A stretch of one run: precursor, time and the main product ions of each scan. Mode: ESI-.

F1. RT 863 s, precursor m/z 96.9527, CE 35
peak_mz:
79.9561
I(rel):
999

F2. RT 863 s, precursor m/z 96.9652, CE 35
peak_mz:
79.9561
I(rel):
999

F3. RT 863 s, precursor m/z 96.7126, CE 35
peak_mz:
79.9561
I(rel):
999

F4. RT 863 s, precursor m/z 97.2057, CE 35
peak_mz:
79.9561
I(rel):
999

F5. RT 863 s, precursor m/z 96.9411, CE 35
peak_mz:
79.9561
I(rel):
999

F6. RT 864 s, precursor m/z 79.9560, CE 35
peak_mz:
79.9561
I(rel):
999

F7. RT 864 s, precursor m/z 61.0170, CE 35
peak_mz:
60.9919
I(rel):
999

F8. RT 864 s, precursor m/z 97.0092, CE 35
peak_mz:
79.9561
I(rel):
999

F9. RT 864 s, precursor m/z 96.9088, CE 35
peak_mz:
79.9561
I(rel):
999

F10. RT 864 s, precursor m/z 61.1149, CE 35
peak_mz:
60.9919
I(rel):
999

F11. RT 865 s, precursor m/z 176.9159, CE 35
peak_mz:
176.9161, 96.9588
I(rel):
41, 999

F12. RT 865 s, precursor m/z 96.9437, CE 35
peak_mz:
79.9561
I(rel):
999

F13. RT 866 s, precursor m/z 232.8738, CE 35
peak_mz:
232.8741, 170.9274, 152.9166, 96.9589
I(rel):
490, 78, 999, 374

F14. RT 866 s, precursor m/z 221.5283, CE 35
peak_mz:
208.9946, 139.9359, 82.0196, 52.9188
I(rel):
510, 999, 519, 525

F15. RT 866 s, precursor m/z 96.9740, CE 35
peak_mz:
79.9561
I(rel):
999

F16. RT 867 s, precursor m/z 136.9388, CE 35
peak_mz:
136.9390
I(rel):
999

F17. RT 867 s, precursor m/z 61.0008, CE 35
peak_mz:
60.9919
I(rel):
999

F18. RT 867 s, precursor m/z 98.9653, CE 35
peak_mz:
98.9629, 81.9519
I(rel):
999, 213

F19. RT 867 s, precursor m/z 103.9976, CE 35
peak_mz:
98.8860, 68.9049, 63.9440, 60.0078
I(rel):
127, 124, 128, 999

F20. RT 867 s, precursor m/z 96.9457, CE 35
peak_mz:
79.9561
I(rel):
999

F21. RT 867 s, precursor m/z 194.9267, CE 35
peak_mz:
96.9588
I(rel):
999

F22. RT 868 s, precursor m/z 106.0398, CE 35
peak_mz:
106.0398, 79.0288, 65.0132, 64.0180, 59.9953
I(rel):
999, 9, 145, 100, 9

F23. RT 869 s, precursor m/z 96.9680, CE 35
peak_mz:
79.9561
I(rel):
999

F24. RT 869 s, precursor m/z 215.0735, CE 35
peak_mz:
215.0736, 149.1155, 147.0998, 144.0080, 143.9997, 142.9963, 138.0385, 93.0526, 66.9648, 65.9570
I(rel):
999, 138, 97, 46, 65, 41, 37, 49, 240, 108

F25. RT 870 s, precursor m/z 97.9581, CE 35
peak_mz:
97.9583, 81.9518, 80.9555
I(rel):
999, 15, 36

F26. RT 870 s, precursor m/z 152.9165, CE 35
peak_mz:
152.9167
I(rel):
999

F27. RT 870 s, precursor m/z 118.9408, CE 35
peak_mz:
118.9409, 95.9510
I(rel):
999, 289

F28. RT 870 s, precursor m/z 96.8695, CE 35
peak_mz:
79.9561
I(rel):
999

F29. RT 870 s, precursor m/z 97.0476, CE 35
peak_mz:
79.9561
I(rel):
999

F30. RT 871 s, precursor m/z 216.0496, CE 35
peak_mz:
136.9389, 96.9588
I(rel):
959, 999

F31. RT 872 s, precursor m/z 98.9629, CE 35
peak_mz:
81.9603, 81.9519
I(rel):
153, 999

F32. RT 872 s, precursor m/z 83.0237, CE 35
peak_mz:
83.0238, 65.0133, 56.0004
I(rel):
999, 15, 8

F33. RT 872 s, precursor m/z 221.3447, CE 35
peak_mz:
140.9405, 140.9324, 138.9364, 136.9385, 98.9546, 96.9588, 78.8739, 72.0867, 70.0601, 61.0697
I(rel):
144, 576, 999, 58, 303, 84, 52, 60, 53, 50

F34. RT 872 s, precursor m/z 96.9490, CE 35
peak_mz:
79.9561
I(rel):
999

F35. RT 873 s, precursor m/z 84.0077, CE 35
peak_mz:
81.7060, 70.1370, 67.1327, 60.9456, 59.4658, 59.4485, 57.2008, 55.0660
I(rel):
793, 819, 979, 766, 739, 819, 938, 999

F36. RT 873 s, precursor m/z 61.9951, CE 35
peak_mz:
61.9952, 61.9871
I(rel):
363, 999

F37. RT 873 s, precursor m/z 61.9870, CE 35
peak_mz:
61.9952, 61.9871
I(rel):
343, 999

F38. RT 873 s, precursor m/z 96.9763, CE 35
peak_mz:
79.9561
I(rel):
999

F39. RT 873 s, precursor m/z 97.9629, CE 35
peak_mz:
97.9628, 81.9519, 80.9555
I(rel):
999, 79, 214

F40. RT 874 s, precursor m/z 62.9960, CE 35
peak_mz:
62.9961
I(rel):
999

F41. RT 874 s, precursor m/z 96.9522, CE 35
peak_mz:
79.9561
I(rel):
999

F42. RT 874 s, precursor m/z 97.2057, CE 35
peak_mz:
79.9561
I(rel):
999

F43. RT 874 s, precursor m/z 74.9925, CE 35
peak_mz:
74.9925, 59.9660
I(rel):
999, 9

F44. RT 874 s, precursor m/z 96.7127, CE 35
peak_mz:
79.9561
I(rel):
999

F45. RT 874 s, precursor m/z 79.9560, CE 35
peak_mz:
79.9561
I(rel):
999

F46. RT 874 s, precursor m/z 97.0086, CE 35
peak_mz:
79.9561
I(rel):
999

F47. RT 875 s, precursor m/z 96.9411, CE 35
peak_mz:
79.9561
I(rel):
999

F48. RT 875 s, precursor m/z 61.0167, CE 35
peak_mz:
60.9918
I(rel):
999

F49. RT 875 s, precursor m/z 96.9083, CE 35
peak_mz:
79.9561
I(rel):
999

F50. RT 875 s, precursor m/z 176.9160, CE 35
peak_mz:
176.9161, 96.9588
I(rel):
38, 999

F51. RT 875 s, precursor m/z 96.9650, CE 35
peak_mz:
79.9561
I(rel):
999

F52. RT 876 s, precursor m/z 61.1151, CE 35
peak_mz:
60.9919
I(rel):
999

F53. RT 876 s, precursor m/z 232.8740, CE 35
peak_mz:
232.8739, 170.9273, 152.9166, 96.9588
I(rel):
493, 81, 999, 412

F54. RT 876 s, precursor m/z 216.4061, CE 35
peak_mz:
136.9389, 96.9588
I(rel):
999, 984

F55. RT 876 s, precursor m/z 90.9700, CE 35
peak_mz:
90.9701, 75.9611, 74.9895, 65.0134, 64.0181, 63.0952, 59.9661, 59.0125, 50.0024
I(rel):
999, 22, 140, 17, 20, 7, 15, 8, 112

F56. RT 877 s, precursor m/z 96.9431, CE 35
peak_mz:
79.9561
I(rel):
999

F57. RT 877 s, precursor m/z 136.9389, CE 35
peak_mz:
136.9390
I(rel):
999

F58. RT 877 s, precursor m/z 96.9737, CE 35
peak_mz:
79.9561
I(rel):
999

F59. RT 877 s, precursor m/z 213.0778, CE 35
peak_mz:
213.0780, 149.1155, 147.0997, 142.0041, 141.0005, 136.0426, 93.0527, 92.0493, 64.9690, 63.9612
I(rel):
999, 121, 75, 47, 41, 29, 30, 29, 216, 99

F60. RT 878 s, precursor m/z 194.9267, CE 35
peak_mz:
96.9588
I(rel):
999

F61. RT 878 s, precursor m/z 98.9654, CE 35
peak_mz:
98.9628, 81.9604, 81.9519
I(rel):
999, 28, 199

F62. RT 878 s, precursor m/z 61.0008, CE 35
peak_mz:
60.9918
I(rel):
999

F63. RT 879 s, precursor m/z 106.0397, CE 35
peak_mz:
106.0398, 79.0289, 65.0133, 64.0180, 59.9953
I(rel):
999, 8, 140, 113, 7

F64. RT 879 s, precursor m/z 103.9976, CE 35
peak_mz:
81.3560, 78.7626, 75.4375, 75.3447, 72.2664, 72.2187, 70.7572, 69.1127, 63.7268, 60.0078
I(rel):
129, 130, 131, 135, 145, 125, 128, 132, 109, 999

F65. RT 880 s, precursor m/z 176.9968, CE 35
peak_mz:
96.9588
I(rel):
999

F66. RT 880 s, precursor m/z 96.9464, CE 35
peak_mz:
79.9561
I(rel):
999

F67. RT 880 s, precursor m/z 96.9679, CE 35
peak_mz:
79.9560
I(rel):
999

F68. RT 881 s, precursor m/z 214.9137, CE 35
peak_mz:
214.9167, 149.1155, 147.0998, 144.0078, 143.9996, 142.9962, 93.0527, 92.0493, 66.9648, 65.9570
I(rel):
237, 654, 352, 168, 222, 203, 205, 131, 999, 491

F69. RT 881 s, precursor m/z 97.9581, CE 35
peak_mz:
97.9582, 81.9519, 80.9555
I(rel):
999, 11, 39

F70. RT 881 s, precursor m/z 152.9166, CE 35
peak_mz:
152.9166
I(rel):
999

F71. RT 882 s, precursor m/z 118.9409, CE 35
peak_mz:
118.9408, 95.9510
I(rel):
999, 264

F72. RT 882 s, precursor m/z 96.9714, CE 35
peak_mz:
79.9561
I(rel):
999

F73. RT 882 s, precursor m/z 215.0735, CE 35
peak_mz:
215.0736, 149.1155, 147.0999, 144.0081, 143.9997, 142.9964, 138.0385, 93.0527, 66.9648, 65.9570
I(rel):
999, 140, 80, 54, 56, 38, 36, 40, 250, 125

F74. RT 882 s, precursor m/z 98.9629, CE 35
peak_mz:
98.9628, 81.9519
I(rel):
999, 217

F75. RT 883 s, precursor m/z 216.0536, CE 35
peak_mz:
136.9389, 96.9588
I(rel):
999, 841

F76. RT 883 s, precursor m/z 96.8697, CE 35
peak_mz:
79.9561
I(rel):
999

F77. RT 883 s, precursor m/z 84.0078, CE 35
peak_mz:
72.6025, 72.5770, 69.5287, 66.7467, 63.2646, 59.7316, 57.7162, 57.4159, 56.3111, 53.1817
I(rel):
979, 999, 929, 741, 706, 718, 782, 811, 785, 877

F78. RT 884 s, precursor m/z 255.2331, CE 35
peak_mz:
255.2327, 236.8833, 234.9068, 223.0789, 218.8931, 216.8965, 174.9366, 156.9259, 136.9388, 96.9587
I(rel):
999, 50, 9, 8, 6, 7, 63, 33, 12, 7

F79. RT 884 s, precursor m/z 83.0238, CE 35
peak_mz:
83.0238, 68.0004, 65.9973, 65.0132
I(rel):
999, 7, 7, 8

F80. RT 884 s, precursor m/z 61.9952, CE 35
peak_mz:
61.9951, 61.9871
I(rel):
303, 999

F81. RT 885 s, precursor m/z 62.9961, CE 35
peak_mz:
62.9961
I(rel):
999

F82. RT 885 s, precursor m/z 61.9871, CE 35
peak_mz:
61.9951, 61.9871
I(rel):
304, 999

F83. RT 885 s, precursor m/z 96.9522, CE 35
peak_mz:
79.9561
I(rel):
999

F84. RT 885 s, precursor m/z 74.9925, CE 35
peak_mz:
74.9926, 59.9660
I(rel):
999, 10

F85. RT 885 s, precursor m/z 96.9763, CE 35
peak_mz:
79.9561
I(rel):
999

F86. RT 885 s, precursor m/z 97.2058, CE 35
peak_mz:
79.9561
I(rel):
999

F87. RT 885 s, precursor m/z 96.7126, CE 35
peak_mz:
79.9561
I(rel):
999

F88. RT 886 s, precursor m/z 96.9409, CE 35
peak_mz:
79.9561
I(rel):
999

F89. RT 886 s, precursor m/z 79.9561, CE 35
peak_mz:
79.9561
I(rel):
999

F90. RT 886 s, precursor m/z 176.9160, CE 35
peak_mz:
176.9162, 136.9390, 96.9588
I(rel):
39, 31, 999

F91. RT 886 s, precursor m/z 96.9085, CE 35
peak_mz:
79.9561
I(rel):
999

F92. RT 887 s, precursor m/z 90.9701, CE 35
peak_mz:
90.9701, 76.0296, 75.9611, 74.9895, 64.0179, 59.9661, 59.0126, 50.0024
I(rel):
999, 7, 13, 150, 15, 17, 8, 57

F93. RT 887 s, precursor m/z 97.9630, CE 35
peak_mz:
97.9628, 81.9518, 80.9602, 80.9555
I(rel):
999, 61, 34, 215

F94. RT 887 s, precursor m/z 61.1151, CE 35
peak_mz:
60.9918
I(rel):
999

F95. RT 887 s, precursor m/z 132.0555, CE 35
peak_mz:
132.0556, 105.0446, 93.0002, 91.0289, 90.0168, 81.0446, 71.0515, 67.0289, 65.0133, 64.0180
I(rel):
945, 335, 103, 999, 68, 242, 33, 770, 135, 46

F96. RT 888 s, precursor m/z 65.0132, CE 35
peak_mz:
65.0133, 64.9690, 64.0901, 64.0055
I(rel):
999, 14, 6, 25

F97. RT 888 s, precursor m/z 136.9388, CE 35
peak_mz:
136.9389
I(rel):
999

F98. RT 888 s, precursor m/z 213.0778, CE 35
peak_mz:
213.0780, 149.1155, 147.0998, 142.0041, 141.0005, 136.0427, 93.0527, 92.0493, 64.9690, 63.9612
I(rel):
999, 122, 72, 50, 33, 24, 37, 32, 212, 98

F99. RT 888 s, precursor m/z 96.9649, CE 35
peak_mz:
79.9561
I(rel):
999

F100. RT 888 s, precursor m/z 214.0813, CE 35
peak_mz:
214.0800, 158.0074, 148.1122, 146.0965, 142.9963, 138.0385, 92.0493, 66.9648, 65.9570, 64.9690
I(rel):
680, 189, 656, 415, 411, 199, 326, 999, 455, 123

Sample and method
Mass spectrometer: Q Exactive
Treatment: 13C7,15N-labelled homarine
Material: marine particulate matter on filter
Time: 24 hours
Dose: 90 nM
Method: HILIC negative mode DDA
Setting: Puget Sound seawater, 8 m depth, summer
Latitude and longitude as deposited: 48.15 N, 123.01 W
Title: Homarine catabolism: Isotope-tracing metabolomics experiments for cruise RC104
